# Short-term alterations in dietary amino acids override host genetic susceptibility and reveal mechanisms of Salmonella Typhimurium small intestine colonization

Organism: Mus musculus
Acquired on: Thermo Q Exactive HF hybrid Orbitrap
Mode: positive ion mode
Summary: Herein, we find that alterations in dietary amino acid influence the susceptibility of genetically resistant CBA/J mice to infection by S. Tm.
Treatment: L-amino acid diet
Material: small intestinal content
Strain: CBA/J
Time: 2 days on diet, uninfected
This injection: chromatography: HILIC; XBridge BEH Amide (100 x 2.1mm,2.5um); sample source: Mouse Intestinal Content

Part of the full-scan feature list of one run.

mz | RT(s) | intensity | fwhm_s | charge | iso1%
141.0659 | 404 | 6.4e5 | 8 | - | -
260.1604 | 405 | 5.9e5 | 7 | 1 | 16
175.1078 | 405 | 2.1e6 | 9 | 1 | 8
277.0893 | 405 | 5.8e5 | 6 | - | -
362.1919 | 406 | 1.8e6 | 6 | - | -
486.3648 | 406 | 7.4e5 | 5 | 1 | 29
551.2822 | 406 | 1.3e6 | 6 | 1 | 29
368.0729 | 406 | 9.8e5 | 6 | 1 | 14
136.0618 | 406 | 1.5e6 | 6 | - | -
729.4229 | 406 | 1.4e6 | 4 | 2 | 70
534.3397 | 406 | 2.2e6 | 5 | - | -
488.2713 | 406 | 6.7e5 | 7 | 1 | 17
274.0855 | 406 | 5.8e5 | 5 | 1 | 12
691.1745 | 407 | 1.3e6 | 4 | 1 | 25
127.0502 | 407 | 9.6e5 | 7 | - | -
535.3435 | 408 | 5.4e5 | 6 | - | -
148.0427 | 408 | 1.5e6 | 3 | 1 | 9
474.2823 | 408 | 1.4e6 | 5 | 1 | 23
872.4125 | 408 | 7.9e5 | 4 | 2 | 91
283.1261 | 408 | 7.2e5 | 4 | 1 | 17
352.1501 | 408 | 5.3e5 | 5 | - | -
435.2713 | 409 | 1.5e6 | 6 | - | -
148.0427 | 409 | 1.6e6 | 3 | 1 | 8
361.2079 | 409 | 5.8e5 | 22 | - | -
469.2403 | 409 | 5.3e5 | 5 | 1 | 25
117.0658 | 409 | 5.5e5 | 5 | - | -
489.2666 | 409 | 2.4e6 | 5 | 1 | 22
511.2486 | 409 | 5.7e5 | 5 | 1 | 24
752.4372 | 409 | 5.7e5 | 5 | 2 | 83
284.1604 | 410 | 2.3e6 | 12 | 1 | 15
294.1459 | 410 | 7.6e5 | 6 | - | -
247.1289 | 410 | 3.0e6 | 11 | 1 | 12
632.3247 | 411 | 8.2e5 | 5 | 1 | 31
559.3085 | 411 | 1.8e6 | 5 | 1 | 26
581.2906 | 411 | 6.2e5 | 5 | 1 | 24
639.2594 | 411 | 5.5e5 | 6 | 1 | 36
691.3519 | 412 | 1.1e6 | 5 | 1 | 35
258.1448 | 412 | 1.1e6 | 5 | 1 | 13
617.2775 | 412 | 6.3e5 | 7 | 1 | 26
201.9839 | 412 | 1.6e6 | 5 | - | -
441.2494 | 413 | 6.7e5 | 5 | - | -
247.1400 | 414 | 3.7e6 | 5 | 1 | 11
260.1605 | 415 | 2.2e6 | 5 | 1 | 15
74.0964 | 415 | 3.7e6 | 27 | - | -
449.2062 | 415 | 1.7e6 | 5 | 1 | 19
530.2820 | 415 | 1.6e6 | 6 | 1 | 25
797.4513 | 415 | 1.0e6 | 6 | - | -
819.4330 | 415 | 6.2e5 | 5 | - | -
214.0645 | 416 | 7.9e5 | 14 | - | -
458.3083 | 416 | 3.2e6 | 6 | 1 | 21
402.2345 | 416 | 6.5e5 | 5 | 1 | 23
322.2124 | 417 | 1.5e6 | 5 | 1 | 21
661.2671 | 417 | 1.3e6 | 5 | 1 | 29
240.0358 | 417 | 9.3e5 | 5 | 1 | 8
678.2938 | 417 | 7.4e5 | 4 | 1 | 30
342.1294 | 417 | 2.0e6 | 6 | 1 | 15
398.1412 | 417 | 1.1e6 | 5 | 1 | 15
317.1818 | 417 | 8.9e5 | 12 | - | -
281.1131 | 417 | 8.3e5 | 4 | 1 | 13
239.1026 | 418 | 2.4e6 | 5 | 1 | 12
510.3034 | 418 | 2.3e6 | 4 | - | -
229.1183 | 418 | 8.9e5 | 5 | 1 | 12
373.2807 | 418 | 7.4e5 | 6 | 1 | 25
331.1973 | 418 | 5.6e5 | 5 | 1 | 21
355.1973 | 418 | 5.4e5 | 6 | 1 | 18
246.1448 | 418 | 1.7e6 | 6 | 1 | 12
334.0928 | 418 | 7.7e5 | 9 | 1 | 15
581.3403 | 419 | 7.9e5 | 4 | 1 | 30
348.1763 | 419 | 7.2e5 | 6 | - | -
511.3071 | 419 | 5.8e5 | 4 | - | -
430.3022 | 419 | 6.6e5 | 4 | 1 | 21
401.2869 | 420 | 2.9e6 | 4 | 1 | 18
354.2132 | 420 | 1.0e6 | 5 | 1 | 18
391.2184 | 420 | 8.9e5 | 5 | 1 | 20
520.2434 | 420 | 6.4e5 | 4 | 1 | 25
407.2650 | 420 | 9.6e5 | 5 | 1 | 21
329.1817 | 420 | 6.0e5 | 9 | 1 | 24
133.0737 | 420 | 2.3e6 | 2 | - | -
421.2401 | 421 | 5.6e5 | 7 | - | -
333.1765 | 421 | 9.6e5 | 5 | - | -
90.0553 | 421 | 2.9e6 | 2 | - | -
275.1752 | 422 | 6.2e5 | 6 | - | -
133.0737 | 422 | 4.2e6 | 2 | - | -
290.1708 | 422 | 2.5e6 | 6 | - | -
276.1553 | 422 | 1.5e6 | 17 | - | -
154.0587 | 422 | 1.3e6 | 6 | - | -
219.1339 | 422 | 1.2e6 | 7 | - | -
253.1658 | 422 | 1.1e6 | 9 | - | -
697.2487 | 422 | 8.2e5 | 5 | 1 | 29
217.1295 | 422 | 9.1e5 | 7 | - | -
731.3928 | 422 | 5.5e5 | 7 | 1 | 49
147.0439 | 422 | 5.8e5 | 7 | 1 | 15
525.2850 | 423 | 2.0e6 | 3 | - | -
136.0481 | 423 | 8.2e5 | 6 | - | -
320.1814 | 423 | 6.3e5 | 5 | 1 | 15
285.1280 | 423 | 5.8e5 | 5 | - | -
264.1434 | 423 | 8.1e5 | 5 | - | -
131.6931 | 423 | 7.3e5 | 7 | - | -
132.4619 | 423 | 7.5e5 | 5 | - | -
74.0964 | 424 | 3.5e6 | 3 | - | -
